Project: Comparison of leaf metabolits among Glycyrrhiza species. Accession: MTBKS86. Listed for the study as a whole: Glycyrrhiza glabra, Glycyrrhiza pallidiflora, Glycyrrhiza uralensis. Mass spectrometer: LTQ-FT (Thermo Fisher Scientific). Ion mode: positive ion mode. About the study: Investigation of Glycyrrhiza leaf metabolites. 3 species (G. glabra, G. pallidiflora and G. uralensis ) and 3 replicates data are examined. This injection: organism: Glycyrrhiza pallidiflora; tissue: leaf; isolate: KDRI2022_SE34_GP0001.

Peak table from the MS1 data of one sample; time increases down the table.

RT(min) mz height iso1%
33.06 435.092 4.0e4 -
33.06 523.348 3.5e4 -
33.06 545.330 2.0e4 -
33.09 380.032 7.6e4 -
33.09 433.113 3.8e4 -
33.09 698.230 3.2e4 -
33.09 428.213 2.9e4 -
33.09 433.168 2.7e4 -
33.09 627.299 2.3e4 -
33.12 624.229 8.2e4 34
33.12 629.185 5.9e4 38
33.12 681.204 3.1e4 -
33.12 949.263 2.5e4 -
33.12 703.186 2.2e4 -
33.15 435.092 7.9e4 -
33.15 457.075 2.0e4 -
33.19 603.205 7.6e4 19
33.19 598.250 6.8e4 27
33.21 595.166 7.2e4 37
33.21 555.242 2.5e4 -
33.25 631.201 5.6e4 25
33.25 441.168 2.7e4 -
33.25 235.183 1.8e4 -
33.28 609.218 9.1e4 30
33.28 541.190 8.4e4 28
33.28 626.245 5.9e4 46
33.28 377.042 4.9e4 -
33.28 441.160 3.8e4 19
33.28 436.205 2.8e4 29
33.28 436.224 2.5e4 -
33.28 519.190 1.8e4 29
33.28 547.346 1.8e4 -
33.31 667.298 8.5e4 37
33.31 609.349 6.8e4 28
33.31 525.364 5.6e4 27
33.31 419.192 4.0e4 -
33.31 475.218 2.2e4 -
33.31 1023.335 2.1e4 -
33.33 554.187 9.9e4 34
33.33 559.142 7.1e4 17
33.33 537.161 6.2e4 34
33.36 380.032 6.0e4 -
33.36 533.129 4.3e4 -
33.36 379.039 3.2e4 -
33.38 377.042 4.2e4 -
33.38 889.275 2.1e4 -
33.38 311.995 2.0e4 -
33.38 485.239 1.8e4 -
33.41 224.550 2.6e4 -
33.43 471.075 6.2e4 23
33.43 287.055 4.5e4 -
33.43 271.188 3.4e4 -
33.43 919.136 3.2e4 47
33.43 828.293 2.3e4 -
33.43 235.545 2.0e4 -
33.43 224.554 1.9e4 -
33.43 235.541 1.9e4 -
33.45 914.236 5.3e4 44
33.45 468.082 3.3e4 68
33.45 224.552 2.9e4 -
33.45 919.171 2.9e4 58
33.45 438.234 2.5e4 -
33.48 449.114 8.7e4 25
33.48 287.055 3.7e4 -
33.48 1057.383 2.9e4 -
33.48 285.058 2.8e4 -
33.50 963.278 6.9e4 55
33.50 985.262 1.8e4 67
33.52 380.032 7.0e4 -
33.52 810.373 3.0e4 -
33.52 729.276 2.3e4 -
33.52 625.276 2.0e4 -
33.57 695.183 4.7e4 27
33.57 717.164 1.8e4 -
33.60 311.995 1.8e4 -
33.63 476.213 9.2e4 28
33.63 441.173 3.7e4 -
33.63 810.400 3.0e4 103
33.63 629.245 2.6e4 -
33.65 543.314 4.3e4 -
33.65 481.153 2.1e4 -
33.67 521.332 3.1e4 32
33.67 435.092 1.9e4 -
33.70 393.116 9.9e4 21
33.70 388.150 3.3e4 -
33.70 810.874 2.5e4 -
33.70 497.200 1.9e4 -
33.72 667.298 8.2e4 34
33.72 1169.393 3.5e4 -
33.72 609.348 3.4e4 -
33.72 492.244 2.5e4 -
33.75 729.283 9.0e4 36
33.75 711.271 5.3e4 -
33.75 1023.335 4.3e4 32
33.75 746.295 3.1e4 35
33.75 751.227 3.0e4 23
33.75 709.412 3.0e4 -
33.75 751.250 2.8e4 23
33.75 746.272 2.6e4 42
33.75 631.331 1.8e4 -
33.78 236.184 2.2e4 -
33.78 548.307 1.8e4 -
33.81 933.267 5.8e4 46
33.81 463.124 3.4e4 18
33.81 271.188 2.7e4 -
33.81 553.262 2.2e4 -
33.83 380.032 7.2e4 -
33.83 377.042 4.4e4 -
33.86 373.213 7.6e4 12
33.86 373.220 5.4e4 -
33.86 395.194 4.3e4 17
33.86 767.420 3.3e4 -
33.86 390.248 2.6e4 -
33.86 811.920 2.0e4 -
33.88 373.227 2.4e4 -
33.88 499.215 2.0e4 -
33.88 494.260 1.9e4 -
33.88 627.299 1.8e4 -
33.91 700.212 4.6e4 46
33.91 438.233 4.2e4 -
33.91 683.219 3.7e4 47
33.91 705.167 3.1e4 44
33.91 700.233 2.8e4 63
33.91 705.189 2.7e4 32
33.94 450.110 7.2e4 -
33.94 764.314 4.1e4 39
33.94 1169.393 4.1e4 58
33.94 379.039 3.4e4 -
33.94 613.283 3.2e4 -
33.94 769.269 2.9e4 48
33.94 392.116 2.9e4 -
33.94 495.184 2.7e4 -
33.94 730.279 2.2e4 -
33.97 985.261 2.6e4 -
33.97 963.217 2.1e4 49
33.97 443.189 2.1e4 -
33.99 287.055 9.2e4 18
33.99 224.550 4.8e4 30
33.99 309.998 4.8e4 27
33.99 438.234 4.4e4 -
33.99 224.557 2.5e4 -
33.99 1153.302 2.1e4 -
33.99 497.200 1.8e4 -
34.01 477.139 4.9e4 -
34.01 551.104 2.7e4 -
34.01 235.541 2.6e4 -
34.03 471.075 9.9e4 28
34.03 459.148 8.6e4 15
34.03 380.032 8.3e4 -
34.03 308.001 6.3e4 -
34.03 377.042 5.8e4 11
34.03 692.132 4.6e4 49
34.03 224.548 3.4e4 42
34.03 1131.319 3.1e4 60
34.03 923.215 3.0e4 54
34.03 1153.236 2.9e4 41
34.03 689.170 2.9e4 -
34.03 494.224 2.2e4 -
34.06 224.553 5.2e4 43
34.06 1057.382 4.4e4 54
34.06 468.082 3.4e4 -
34.06 287.049 3.2e4 -
34.06 235.545 3.2e4 -
34.06 914.181 3.1e4 36
34.06 914.215 3.0e4 -
34.06 459.597 2.5e4 -
34.06 224.557 2.5e4 -
34.06 499.179 2.4e4 -
34.06 459.581 2.1e4 -
34.08 644.313 4.6e4 -
34.08 224.556 4.4e4 30
34.08 577.121 2.4e4 -
34.08 705.135 2.3e4 -
34.10 224.554 9.9e4 23
34.10 449.120 6.0e4 25
34.10 649.269 4.1e4 -
34.10 627.287 2.6e4 -
34.10 235.546 2.3e4 -
34.13 471.084 5.4e4 -
34.13 819.234 5.1e4 -
34.13 611.364 4.2e4 -
34.13 525.364 2.9e4 -
34.15 480.122 6.5e4 -
34.15 556.203 4.3e4 -
34.15 454.192 3.5e4 -
34.15 814.278 2.8e4 -
34.15 949.202 2.8e4 -
34.15 584.255 2.2e4 -
34.15 605.176 1.9e4 -
34.17 366.167 6.2e4 11
34.17 371.122 6.1e4 14
34.17 309.998 5.1e4 -
34.17 446.201 4.9e4 -
34.17 714.319 4.1e4 -
34.17 371.128 3.9e4 -
34.17 366.172 3.9e4 -
34.17 589.210 3.6e4 -
34.17 719.274 3.5e4 -
34.17 697.292 3.5e4 -
34.17 823.256 3.5e4 -
